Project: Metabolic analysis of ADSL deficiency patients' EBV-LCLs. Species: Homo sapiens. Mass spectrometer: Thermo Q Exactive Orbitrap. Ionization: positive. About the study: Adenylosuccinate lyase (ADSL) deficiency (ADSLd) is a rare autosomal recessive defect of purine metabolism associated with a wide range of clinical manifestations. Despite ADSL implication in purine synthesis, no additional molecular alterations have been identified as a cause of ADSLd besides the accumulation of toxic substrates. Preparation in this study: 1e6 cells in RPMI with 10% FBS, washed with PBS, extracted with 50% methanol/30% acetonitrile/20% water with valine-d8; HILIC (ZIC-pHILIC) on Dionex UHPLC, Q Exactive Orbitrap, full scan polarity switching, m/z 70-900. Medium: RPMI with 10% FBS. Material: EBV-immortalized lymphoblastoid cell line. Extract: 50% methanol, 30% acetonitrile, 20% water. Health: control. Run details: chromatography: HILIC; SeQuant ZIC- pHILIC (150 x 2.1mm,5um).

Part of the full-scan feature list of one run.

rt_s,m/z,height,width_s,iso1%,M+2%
1313,680.480,1.0e5,78,-,-
1315,98.984,4.4e5,13,-,-
1321,329.013,1.3e5,11,-,-
1324,139.050,1.4e5,6,-,-
1326,151.032,8.6e5,36,8,-
1326,98.984,4.1e5,9,-,-
1327,139.050,1.2e5,5,-,-
1338,98.984,3.6e5,10,-,-
1344,90.055,8.7e4,43,-,-
1349,98.984,3.5e5,9,-,-
1349,139.050,1.4e5,47,-,-
1360,98.984,3.5e5,11,-,-
1373,272.186,7.8e4,64,-,-
1374,214.253,1.1e5,45,-,-
1376,98.984,3.5e5,9,-,-
1386,98.984,3.4e5,6,-,-
1387,315.301,9.5e4,32,-,-
1399,139.050,1.3e5,57,-,-
1405,98.984,3.3e5,11,-,-
1410,212.087,9.4e4,18,-,-
1411,98.984,3.4e5,11,-,-
1422,98.984,3.5e5,28,-,-
1424,332.331,1.1e5,37,-,-
1429,212.086,8.8e4,8,-,-
1432,212.085,1.1e5,48,-,-
1437,139.050,1.1e5,13,-,-
1442,212.084,1.0e5,55,-,-
1457,98.984,3.3e5,15,-,-
1467,139.050,1.0e5,28,-,-
1470,98.984,3.4e5,19,-,-
1479,139.050,1.1e5,19,-,-
1485,98.984,3.4e5,13,-,-
